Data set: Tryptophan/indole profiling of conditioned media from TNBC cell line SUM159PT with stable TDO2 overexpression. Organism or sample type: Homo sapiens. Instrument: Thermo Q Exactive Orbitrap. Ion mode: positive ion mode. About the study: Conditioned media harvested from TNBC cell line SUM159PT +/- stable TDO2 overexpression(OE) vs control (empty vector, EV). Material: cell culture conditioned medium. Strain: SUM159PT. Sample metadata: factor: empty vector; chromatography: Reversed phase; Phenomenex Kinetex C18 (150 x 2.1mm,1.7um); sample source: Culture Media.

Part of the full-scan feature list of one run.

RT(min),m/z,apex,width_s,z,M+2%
2.97,104.107,3.9e4,3,-,-
2.97,69.045,2.6e4,16,-,-
2.97,84.058,7.1e3,3,-,-
2.98,84.057,1.0e4,6,-,-
2.99,81.045,7.4e4,2,-,-
2.99,113.071,4.3e4,2,-,-
2.99,140.082,3.1e4,3,-,-
2.99,99.055,2.3e4,2,-,-
2.99,95.060,1.2e4,2,-,-
2.99,71.060,8.7e3,3,-,-
2.99,114.091,8.3e3,22,-,-
2.99,179.093,7.9e3,4,-,-
2.99,80.049,6.1e3,25,-,-
2.99,187.126,3.1e3,4,-,-
3.03,84.058,6.6e3,5,-,-
3.06,80.948,1.2e5,10,-,-
3.06,124.087,1.0e5,28,-,-
3.06,74.096,7.8e4,13,-,-
3.06,610.184,4.4e4,6,1,37
3.06,88.112,6.2e3,6,-,-
3.06,284.331,5.7e3,14,-,-
3.06,214.180,5.3e3,43,-,-
3.06,769.557,4.6e3,4,-,-
3.06,840.524,4.6e3,4,-,-
3.06,128.107,3.2e3,5,-,-
3.06,867.543,3.2e3,12,-,-
3.07,136.022,1.9e4,57,1,-
3.07,785.585,3.9e3,4,-,-
3.07,156.042,3.3e3,7,-,-
3.07,631.113,3.2e3,7,-,-
3.08,104.107,1.9e4,2,-,-
3.09,105.045,4.0e3,4,-,-
3.11,84.064,4.9e4,8,-,-
3.11,116.107,3.4e3,10,-,-
3.14,74.096,9.2e4,8,-,-
3.14,90.977,6.0e4,13,-,-
3.14,366.373,1.2e4,4,1,-
3.14,103.955,7.6e3,18,-,-
3.14,163.001,4.1e3,6,-,-
3.15,166.097,6.1e3,26,-,-
3.17,104.107,2.9e4,4,-,-
3.18,84.057,7.4e3,5,-,-
3.19,105.042,4.2e5,23,-,-
3.19,89.068,7.3e4,24,-,-
3.19,111.020,9.2e3,18,-,-
3.19,103.955,8.3e3,24,-,-
3.19,254.247,4.1e3,14,-,-
3.20,80.948,1.5e5,8,-,-
3.20,90.977,6.8e4,3,-,-
3.20,84.064,4.4e4,3,-,-
3.20,86.096,5.0e3,3,-,-
3.20,83.063,4.5e3,5,-,-
3.21,766.536,4.2e3,7,-,-
3.23,80.049,5.2e3,6,-,-
3.24,80.948,1.7e5,4,-,-
3.24,74.096,8.2e4,7,-,-
3.24,74.060,1.8e4,29,-,-
3.27,284.294,4.5e3,3,-,-
3.28,140.082,1.9e4,2,-,-
3.28,179.093,1.1e4,2,-,-
3.29,104.107,5.7e4,2,1,-
3.29,102.128,4.8e4,30,-,-
3.29,122.924,6.4e3,3,-,-
3.29,112.087,4.5e3,8,-,-
3.30,310.310,2.3e4,3,1,-
3.31,812.611,5.0e3,7,-,-
3.31,311.126,4.8e3,13,-,-
3.31,332.331,4.6e3,5,-,-
3.31,841.528,4.1e3,4,-,-
3.31,352.153,3.8e3,18,-,-
3.33,74.096,1.3e5,5,-,-
3.33,100.076,1.7e4,58,-,-
3.33,240.232,3.8e3,5,-,-
3.34,105.042,5.2e5,19,-,-
3.34,101.071,3.5e5,14,1,-
3.34,80.948,2.0e5,5,-,-
3.34,124.087,1.2e5,7,-,-
3.34,90.977,9.2e4,6,1,-
3.34,89.068,8.7e4,7,-,-
3.34,102.128,5.8e4,20,-,-
3.34,69.045,4.0e4,29,-,-
3.34,122.924,8.8e3,2,-,-
3.34,125.071,8.7e3,52,-,-
3.34,206.894,8.4e3,5,-,-
3.34,84.057,8.0e3,4,-,-
3.34,79.990,7.4e3,3,-,-
3.34,147.984,6.0e3,25,-,-
3.34,166.097,5.7e3,31,-,-
3.34,231.928,5.6e3,6,-,-
3.34,840.525,5.1e3,7,-,-
3.34,769.557,4.3e3,8,1,-
3.34,106.950,4.1e3,2,-,-
3.34,156.042,3.2e3,7,-,-
3.35,140.082,2.3e4,2,-,-
3.35,179.093,1.5e4,2,-,-
3.35,149.082,4.4e3,2,-,-
3.35,110.522,3.1e3,4,-,-
3.37,84.057,5.1e3,4,-,-
3.38,336.326,5.4e3,3,-,-
3.39,104.107,2.4e4,3,-,-
